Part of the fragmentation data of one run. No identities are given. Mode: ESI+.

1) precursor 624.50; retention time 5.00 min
DOMINANT [over 50%]: 355.071; 610.181; 611.186
MAJOR [15 to 50%]: 221.085; 356.064; 357.065; 612.178; 613.172
MINOR [4 to 15%]: 112.896; 114.894; 207.031; 222.086; 223.088; 267.002; 281.052; 295.104; 304.741; 339.293; 369.129; 400.988; 415.036; 489.037; 603.541; 606.618; 608.226; 608.529; 614.180; 617.484

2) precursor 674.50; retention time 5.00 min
DOMINANT [over 50%]: 341.025; 429.091
MAJOR [15 to 50%]: 112.895; 114.891; 221.081; 281.058; 355.073; 422.669; 431.084; 536.572; 579.577; 606.535; 630.515; 654.526; 656.472; 666.551; 668.233; 670.180; 670.513; 670.604; 672.518
MINOR [4 to 15%]: 290.757; 356.081; 540.584; 556.539; 657.492; 661.358; 672.467

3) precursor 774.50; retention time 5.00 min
DOMINANT [over 50%]: 758.206; 759.216; 760.224
MAJOR [15 to 50%]: 112.895; 761.208; 762.223
MINOR [4 to 15%]: 114.892; 219.024; 281.054; 355.056; 465.353; 614.505; 639.690; 672.628; 714.467; 734.625; 737.683; 738.565; 751.567; 752.632; 759.575; 759.754; 760.630; 762.569; 765.202; 766.593; 770.664; 771.788

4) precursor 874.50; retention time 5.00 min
DOMINANT [over 50%]: 551.485; 577.525; 578.522; 579.526; 580.540; 757.428; 820.326; 850.802; 851.779; 854.806; 866.801
MAJOR [15 to 50%]: 112.896; 114.894; 552.514; 592.557; 593.556; 594.526; 603.526; 604.523; 608.585; 806.363; 810.432; 850.660; 852.801; 858.306; 862.299; 864.806; 866.354

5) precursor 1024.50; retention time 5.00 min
DOMINANT [over 50%]: 112.896
MAJOR [15 to 50%]: 114.892; 116.893; 219.025; 304.744; 835.505
MINOR [4 to 15%]: 96.919; 98.918

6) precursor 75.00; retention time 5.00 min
DOMINANT [over 50%]: 59.050
MAJOR [15 to 50%]: 53.003; 60.045; 61.028; 61.040; 69.045
MINOR [4 to 15%]: 51.024; 53.040; 55.054; 70.065; 73.065
TRACE [up to 4%]: 50.013; 56.050; 57.033; 63.020; 65.039; 67.054

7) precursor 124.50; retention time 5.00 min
DOMINANT [over 50%]: 118.085
MAJOR [15 to 50%]: 58.064; 59.047; 59.070; 65.038; 70.065; 73.063; 77.038; 86.096; 91.053; 95.084; 121.029
MINOR [4 to 15%]: 55.052; 57.071; 61.029; 67.053; 69.068; 72.078; 79.053; 81.067; 83.053; 84.042; 89.057; 93.065; 109.009; 114.064; 115.055; 122.082

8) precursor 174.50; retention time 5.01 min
DOMINANT [over 50%]: 55.054; 72.081; 91.054; 149.025; 159.115; 171.111
MAJOR [15 to 50%]: 56.049; 59.052; 65.038; 70.063; 77.038; 79.053; 81.069; 84.080; 93.061; 95.085; 115.053; 118.087; 123.045; 135.044; 136.078; 141.070; 157.100; 160.114; 162.114; 163.040; 165.058; 169.037

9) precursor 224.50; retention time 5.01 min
DOMINANT [over 50%]: 149.025; 205.160
MAJOR [15 to 50%]: 128.063; 129.069; 133.103; 142.086; 145.102; 177.130; 206.161; 219.177; 220.180
MINOR [4 to 15%]: 70.064; 77.038; 79.052; 91.053; 93.070; 121.066; 131.083; 143.086; 150.029; 155.079; 158.027; 159.065; 161.097; 180.071; 189.127; 203.143; 207.031

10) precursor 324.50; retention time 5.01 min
DOMINANT [over 50%]: 85.099; 111.114; 112.896; 174.988; 197.925; 199.164; 203.053; 239.242; 279.101; 289.156; 308.138; 311.298; 316.134
MAJOR [15 to 50%]: 59.061; 95.085; 130.057; 133.097; 137.123; 163.058; 187.112; 209.083; 213.897; 223.066; 257.244; 271.065; 274.091; 279.231; 321.227

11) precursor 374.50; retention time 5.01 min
DOMINANT [over 50%]: 267.000; 355.070; 356.071; 371.101
MAJOR [15 to 50%]: 73.047; 149.022; 267.999; 268.997; 357.067; 372.102
MINOR [4 to 15%]: 199.927; 203.051; 250.971; 265.022; 281.051; 285.009; 358.069
TRACE [up to 4%]: 112.895; 129.055; 167.034; 196.875; 207.034; 270.006; 279.157; 282.054; 283.053; 351.938; 353.939

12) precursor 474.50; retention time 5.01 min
DOMINANT [over 50%]: 341.016; 429.087; 445.119
MAJOR [15 to 50%]: 147.067; 221.087; 281.049; 295.104; 342.020; 343.015; 369.119; 430.087; 431.084; 446.117; 447.118; 462.156
MINOR [4 to 15%]: 207.030; 208.032; 223.068; 359.027; 371.107; 448.123; 449.109; 451.468; 459.175; 460.174; 461.177; 463.155; 465.493

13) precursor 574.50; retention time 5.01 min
DOMINANT [over 50%]: 112.894; 221.078; 304.752; 355.079; 551.487
MAJOR [15 to 50%]: 114.893; 207.029; 227.124; 242.833; 254.818; 263.219; 265.256; 284.306; 295.106; 296.110; 320.708; 322.714; 349.934; 353.206; 406.669; 423.346; 429.748; 491.360; 521.459; 523.475; 553.445; 560.507; 564.496

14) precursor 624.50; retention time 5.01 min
DOMINANT [over 50%]: 355.073; 610.182; 611.187
MAJOR [15 to 50%]: 221.084; 281.055; 356.075; 357.071; 612.184; 613.179
MINOR [4 to 15%]: 112.895; 114.892; 147.061; 207.017; 222.084; 267.002; 282.054; 295.097; 358.071; 369.120; 371.106; 400.990; 415.050; 607.481; 610.503; 614.163; 615.194; 620.567
TRACE [up to 4%]: 373.115

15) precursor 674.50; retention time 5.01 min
DOMINANT [over 50%]: 341.018; 429.089; 430.087; 431.089
MAJOR [15 to 50%]: 112.896; 207.031; 221.088; 281.051; 282.056; 342.023; 343.018; 355.064; 424.675; 544.610; 632.488; 651.596; 656.533; 656.714; 662.474; 662.550
MINOR [4 to 15%]: 251.221; 268.009; 288.767; 304.740; 356.076; 357.065; 420.668; 481.369

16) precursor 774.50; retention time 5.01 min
DOMINANT [over 50%]: 112.894; 114.891; 281.052; 503.109; 758.219; 759.217
MAJOR [15 to 50%]: 96.919; 282.054; 296.086; 341.021; 355.064; 429.087; 465.395; 467.369; 495.423; 508.563; 523.467; 533.642; 536.543; 550.674; 551.510; 656.660; 733.664; 753.642; 760.190; 760.244; 770.583
MINOR [4 to 15%]: 761.187

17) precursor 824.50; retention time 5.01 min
DOMINANT [over 50%]: 112.897; 114.894; 355.082; 542.586; 549.495; 672.467; 790.388; 804.595; 812.369
MAJOR [15 to 50%]: 221.084; 551.500; 580.542; 612.504; 614.526; 654.513; 656.491; 708.489; 710.462; 712.436; 728.430; 737.560; 772.458; 805.828; 806.357; 814.470; 818.723; 820.734; 822.696

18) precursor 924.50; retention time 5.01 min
DOMINANT [over 50%]: 601.534; 906.260; 922.018
MAJOR [15 to 50%]: 112.896; 114.895; 309.896; 355.069; 577.519; 603.535; 605.545; 802.368; 830.376; 852.328; 870.417; 876.289; 878.313; 886.565; 894.255; 902.845; 904.245; 907.280; 908.323; 911.850; 922.307
MINOR [4 to 15%]: 714.644; 798.333; 822.348; 850.306

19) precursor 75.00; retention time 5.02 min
DOMINANT [over 50%]: 59.050
MAJOR [15 to 50%]: 60.044; 61.032; 69.045
MINOR [4 to 15%]: 53.002; 53.039; 55.055; 56.049; 65.038; 73.065
TRACE [up to 4%]: 54.000; 58.864; 60.082

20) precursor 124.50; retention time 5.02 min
DOMINANT [over 50%]: 58.066; 59.050; 118.088
MAJOR [15 to 50%]: 55.055; 59.073; 65.039; 70.066; 73.066; 77.038; 79.054; 86.097; 91.055
MINOR [4 to 15%]: 51.022; 53.038; 61.030; 61.067; 67.056; 68.049; 69.070; 81.069; 84.045; 93.062; 106.065; 107.084; 109.013; 114.066; 119.092; 121.030

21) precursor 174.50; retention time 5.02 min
DOMINANT [over 50%]: 72.081; 159.113; 162.112; 171.113
MAJOR [15 to 50%]: 55.055; 59.049; 70.065; 84.081; 91.053; 93.064; 107.080; 113.107; 118.086; 119.050; 130.089; 135.046; 136.077; 145.051; 149.023; 153.130; 157.097; 158.098; 163.040; 165.054; 166.072; 170.098; 171.076; 172.119

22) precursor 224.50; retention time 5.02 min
DOMINANT [over 50%]: 149.023; 205.160
MAJOR [15 to 50%]: 69.070; 70.063; 71.051; 77.038; 91.053; 93.069; 119.085; 121.028; 129.069; 133.097; 142.086; 145.101; 159.068; 177.129; 191.148; 203.057; 203.143; 206.162; 207.171; 215.113; 219.176; 220.184; 221.190
MINOR [4 to 15%]: 95.086; 209.151; 211.114

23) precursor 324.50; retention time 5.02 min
DOMINANT [over 50%]: 57.068; 59.057; 98.981; 111.114; 112.894; 159.106; 175.124; 179.083; 197.923; 199.173; 229.103; 265.049; 281.042; 301.146; 317.103
MAJOR [15 to 50%]: 69.068; 81.067; 113.060; 114.891; 131.060; 132.100; 165.051; 183.100; 227.126; 247.070; 251.047; 295.189; 305.200

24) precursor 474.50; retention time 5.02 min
DOMINANT [over 50%]: 341.018; 429.091; 445.120
MAJOR [15 to 50%]: 147.066; 207.032; 221.084; 295.101; 342.023; 343.017; 369.124; 430.088; 446.123; 447.118; 463.144
MINOR [4 to 15%]: 73.047; 112.897; 222.086; 281.052; 324.988; 370.123; 431.089; 434.097; 443.144; 448.116; 451.487; 459.177; 460.182; 462.147

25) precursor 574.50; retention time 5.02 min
DOMINANT [over 50%]: 112.896; 221.089; 313.266; 318.721; 355.080; 550.538; 551.217; 551.520; 552.200; 557.479; 565.429; 572.537
MAJOR [15 to 50%]: 114.893; 212.841; 246.780; 281.231; 282.283; 295.093; 328.765; 371.104; 424.666; 468.691; 515.500; 535.222; 545.523; 552.532; 554.359; 564.574

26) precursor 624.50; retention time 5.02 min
DOMINANT [over 50%]: 610.177; 611.185
MAJOR [15 to 50%]: 221.082; 355.070; 356.078; 612.179; 613.176
MINOR [4 to 15%]: 112.893; 222.086; 224.079; 266.999; 281.052; 282.053; 295.099; 313.271; 341.312; 357.074; 358.074; 369.120; 400.987; 605.586; 614.170; 615.184
TRACE [up to 4%]: 538.620; 577.135; 579.580; 601.578; 622.406

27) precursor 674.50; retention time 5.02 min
DOMINANT [over 50%]: 112.896; 341.013; 429.091; 430.090
MAJOR [15 to 50%]: 114.893; 147.065; 207.027; 221.089; 223.081; 244.789; 257.240; 257.986; 266.995; 342.016; 343.018; 355.072; 356.080; 383.342; 431.084; 432.090; 493.043; 514.664; 551.516; 552.548; 576.565; 662.690
MINOR [4 to 15%]: 219.020; 382.090

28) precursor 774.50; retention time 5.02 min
DOMINANT [over 50%]: 758.222; 759.219; 760.216
MAJOR [15 to 50%]: 112.893; 114.892; 219.025; 282.048; 355.061; 577.508; 620.569; 742.554; 755.645; 761.172; 765.596; 768.669
MINOR [4 to 15%]: 209.189; 221.077; 264.844; 281.058; 341.007; 390.740; 504.085; 604.540; 607.568; 715.483; 751.594; 762.201; 768.616

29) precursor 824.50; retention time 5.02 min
DOMINANT [over 50%]: 112.895; 536.592; 551.496; 552.515; 596.532; 631.507; 656.471; 724.630; 728.452; 766.464; 802.687; 805.646; 812.367; 814.385; 814.679; 817.521; 821.454
MAJOR [15 to 50%]: 114.895; 222.984; 355.066; 357.056; 538.580; 556.549; 658.467; 672.500; 716.427; 722.492; 791.500

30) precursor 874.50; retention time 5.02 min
DOMINANT [over 50%]: 112.897; 436.664; 579.545; 580.545; 612.500; 818.545; 834.312; 852.809; 862.278; 866.312; 870.804
MAJOR [15 to 50%]: 114.893; 551.493; 577.522; 578.520; 593.521; 688.414; 710.479; 715.411; 736.463; 746.430; 818.577; 828.356; 846.349; 853.796; 854.693; 862.344; 871.750

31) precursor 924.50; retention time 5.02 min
DOMINANT [over 50%]: 906.260
MAJOR [15 to 50%]: 112.895; 796.366; 844.366; 854.284; 866.303; 898.276; 907.526; 908.242; 909.293; 910.247; 910.520; 916.397; 922.023
MINOR [4 to 15%]: 114.893; 429.090; 431.081; 828.409; 830.359; 846.353; 850.380; 852.292; 888.866; 902.297; 902.373; 902.853; 918.365; 919.782

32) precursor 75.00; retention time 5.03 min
DOMINANT [over 50%]: 59.049
MAJOR [15 to 50%]: 60.044; 69.042
MINOR [4 to 15%]: 53.002; 53.038; 55.054; 61.034; 65.036; 72.044
TRACE [up to 4%]: 50.012; 51.019; 58.066; 60.080; 66.039

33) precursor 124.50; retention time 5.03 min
DOMINANT [over 50%]: 118.088
MAJOR [15 to 50%]: 55.055; 58.066; 59.050; 59.073; 65.039; 73.066; 77.040; 84.044; 86.097; 91.055; 121.030
MINOR [4 to 15%]: 60.047; 61.029; 69.071; 70.065; 72.081; 79.055; 86.072; 93.064; 109.014; 109.069; 111.084; 114.068; 115.072; 119.047; 119.089; 121.067

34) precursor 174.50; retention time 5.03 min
DOMINANT [over 50%]: 55.054; 72.081; 149.023; 159.112; 162.113; 171.114
MAJOR [15 to 50%]: 59.047; 69.070; 70.065; 73.065; 77.039; 81.070; 84.081; 85.029; 91.055; 105.034; 113.108; 118.086; 119.051; 123.046; 135.043; 136.076; 142.082; 156.090; 160.113; 161.100; 163.039; 170.097

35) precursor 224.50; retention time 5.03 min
DOMINANT [over 50%]: 149.022; 205.156
MAJOR [15 to 50%]: 129.066; 142.084; 145.101; 159.064; 161.094; 165.054; 203.054; 203.143; 206.161; 207.028; 209.153; 219.173; 220.178
MINOR [4 to 15%]: 57.069; 69.068; 70.064; 77.036; 91.053; 93.068; 105.070; 121.026; 161.127; 214.092; 217.104; 221.182; 222.110

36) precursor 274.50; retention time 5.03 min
DOMINANT [over 50%]: 149.024
MAJOR [15 to 50%]: 150.028; 205.087
MINOR [4 to 15%]: 229.220; 258.123; 259.210; 270.276
TRACE [up to 4%]: 57.071; 104.107; 112.896; 123.046; 125.059; 147.116; 175.114; 203.110; 206.088; 221.116; 231.095; 235.208; 239.164; 251.198; 252.164; 255.106; 257.190; 261.143; 269.125; 269.197; 271.190

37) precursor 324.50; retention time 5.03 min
DOMINANT [over 50%]: 112.896; 197.930; 199.166; 203.055; 257.247; 281.050; 287.213; 301.146; 303.129; 316.144; 317.274; 321.898
MAJOR [15 to 50%]: 133.099; 181.098; 187.127; 200.166; 207.039; 226.046; 251.042; 270.280; 291.229; 293.863; 302.134; 309.091; 309.130; 309.228; 314.164; 317.184

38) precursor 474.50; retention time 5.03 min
DOMINANT [over 50%]: 341.018; 429.084; 445.118
MAJOR [15 to 50%]: 147.066; 207.030; 221.086; 295.102; 342.020; 343.017; 369.121; 430.084; 431.084; 446.117; 447.118; 462.145
MINOR [4 to 15%]: 73.045; 222.085; 223.072; 281.053; 344.014; 345.006; 359.028; 370.123; 371.121; 432.091; 448.113; 459.167; 464.143

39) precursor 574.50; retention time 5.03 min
DOMINANT [over 50%]: 112.896; 114.892; 221.084; 295.101; 297.102; 551.518; 552.492; 563.074
MAJOR [15 to 50%]: 147.066; 196.875; 215.171; 223.083; 284.295; 313.286; 341.034; 341.306; 342.027; 355.075; 369.116; 404.848; 454.658; 497.483; 549.488; 550.495; 551.261; 552.273; 553.232; 566.505

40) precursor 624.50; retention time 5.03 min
DOMINANT [over 50%]: 355.074; 610.187
MAJOR [15 to 50%]: 221.086; 356.073; 357.077; 611.183; 612.185; 613.180
MINOR [4 to 15%]: 112.896; 222.087; 223.073; 267.003; 281.054; 283.048; 295.103; 313.283; 326.949; 341.308; 351.240; 400.987; 575.521; 578.541; 607.189; 607.590; 608.617; 609.613; 614.187; 614.501

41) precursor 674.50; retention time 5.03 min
DOMINANT [over 50%]: 112.895; 429.088
MAJOR [15 to 50%]: 114.891; 221.078; 295.125; 302.743; 320.723; 341.015; 342.019; 355.068; 356.069; 383.309; 430.099; 431.085; 432.089; 467.369; 663.452; 668.554
MINOR [4 to 15%]: 422.669; 554.552; 567.712; 570.535; 582.764; 634.637; 652.566; 660.657; 664.452; 672.426

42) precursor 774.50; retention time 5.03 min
DOMINANT [over 50%]: 758.236; 759.195; 760.219
MAJOR [15 to 50%]: 112.893; 219.020; 281.051; 341.027; 465.367; 467.371; 503.104; 505.104; 624.628; 638.518; 646.459; 680.584; 747.692; 756.659; 758.201; 758.486; 761.225; 762.629; 763.572; 764.414; 766.511; 767.566; 768.630; 772.391
MINOR [4 to 15%]: 437.346

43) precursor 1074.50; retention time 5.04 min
DOMINANT [over 50%]: 1054.247; 1060.391
MAJOR [15 to 50%]: 112.896; 114.892; 304.751; 626.500; 770.375; 830.312; 844.308; 848.343; 866.334; 1023.478; 1050.285; 1051.296; 1057.138; 1070.121
MINOR [4 to 15%]: 830.414; 862.336; 1072.298
TRACE [up to 4%]: 116.891

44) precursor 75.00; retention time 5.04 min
DOMINANT [over 50%]: 59.050
MAJOR [15 to 50%]: 60.046; 61.035; 69.045
MINOR [4 to 15%]: 51.026; 53.001; 53.039; 55.054; 56.051; 65.038; 70.066; 73.062
TRACE [up to 4%]: 58.063; 62.016; 63.025; 72.082

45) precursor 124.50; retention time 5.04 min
DOMINANT [over 50%]: 58.066; 59.050; 118.087
MAJOR [15 to 50%]: 55.054; 65.040; 70.065; 77.040; 86.097; 91.055; 121.030
MINOR [4 to 15%]: 51.023; 59.073; 67.055; 69.070; 72.081; 73.066; 79.053; 80.051; 81.071; 84.044; 85.063; 86.062; 93.063; 105.069; 108.047; 114.069; 115.059; 119.088

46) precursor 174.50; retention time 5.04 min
DOMINANT [over 50%]: 72.079; 149.022; 159.111; 162.113; 171.112
MAJOR [15 to 50%]: 55.053; 59.047; 69.069; 77.039; 81.068; 84.080; 84.958; 91.054; 113.106; 115.051; 118.085; 123.043; 128.061; 135.042; 135.090; 136.076; 145.055; 157.095; 160.113; 161.099; 163.037; 169.034; 172.111

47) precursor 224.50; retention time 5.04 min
DOMINANT [over 50%]: 149.021; 205.156
MAJOR [15 to 50%]: 57.069; 69.070; 70.065; 77.038; 79.055; 91.054; 93.068; 119.086; 121.027; 128.060; 129.066; 142.082; 145.100; 157.095; 161.098; 177.124; 203.055; 203.142; 206.162; 214.090; 217.109; 219.174; 220.179
MINOR [4 to 15%]: 159.064; 187.149; 207.034

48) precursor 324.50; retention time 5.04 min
DOMINANT [over 50%]: 112.896; 197.930; 199.169; 211.105; 301.152
MAJOR [15 to 50%]: 59.059; 69.070; 98.985; 109.101; 111.118; 114.901; 149.099; 183.112; 185.115; 203.055; 207.026; 215.036; 223.060; 257.259; 273.180; 281.187; 285.243; 310.236; 313.231; 315.256; 317.115; 318.122; 321.913

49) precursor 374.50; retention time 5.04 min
DOMINANT [over 50%]: 267.001; 355.074
MAJOR [15 to 50%]: 73.047; 149.024; 268.001; 269.000; 281.052; 356.072; 357.067; 371.103; 372.104
MINOR [4 to 15%]: 112.896; 199.927; 203.055; 250.968; 265.019; 282.056; 353.977; 358.068
TRACE [up to 4%]: 147.066; 150.028; 197.931; 201.155; 201.923; 266.023; 283.040; 285.009; 351.926

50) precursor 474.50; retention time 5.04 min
DOMINANT [over 50%]: 341.016; 429.088; 445.121
MAJOR [15 to 50%]: 147.066; 207.033; 221.085; 342.021; 343.014; 369.120; 430.094; 431.083; 446.121; 447.119; 462.147; 464.141
MINOR [4 to 15%]: 73.045; 112.895; 149.048; 208.030; 223.078; 281.057; 295.102; 324.990; 448.126; 449.126; 460.163; 463.157; 465.394

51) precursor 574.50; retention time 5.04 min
DOMINANT [over 50%]: 112.896; 221.085; 306.740; 355.072; 372.116; 422.656; 470.699; 552.199; 565.505
MAJOR [15 to 50%]: 116.894; 147.067; 223.082; 239.232; 282.051; 289.288; 297.287; 313.274; 318.713; 356.079; 370.125; 462.663; 539.461; 539.540; 550.574; 551.226; 551.506; 569.507; 570.417

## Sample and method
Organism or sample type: Homo sapiens
Mass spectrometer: TripleTOF 5600+
Clinical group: NASH with hepatocellular carcinoma
Material: serum
Method: SWATH positive mode
Data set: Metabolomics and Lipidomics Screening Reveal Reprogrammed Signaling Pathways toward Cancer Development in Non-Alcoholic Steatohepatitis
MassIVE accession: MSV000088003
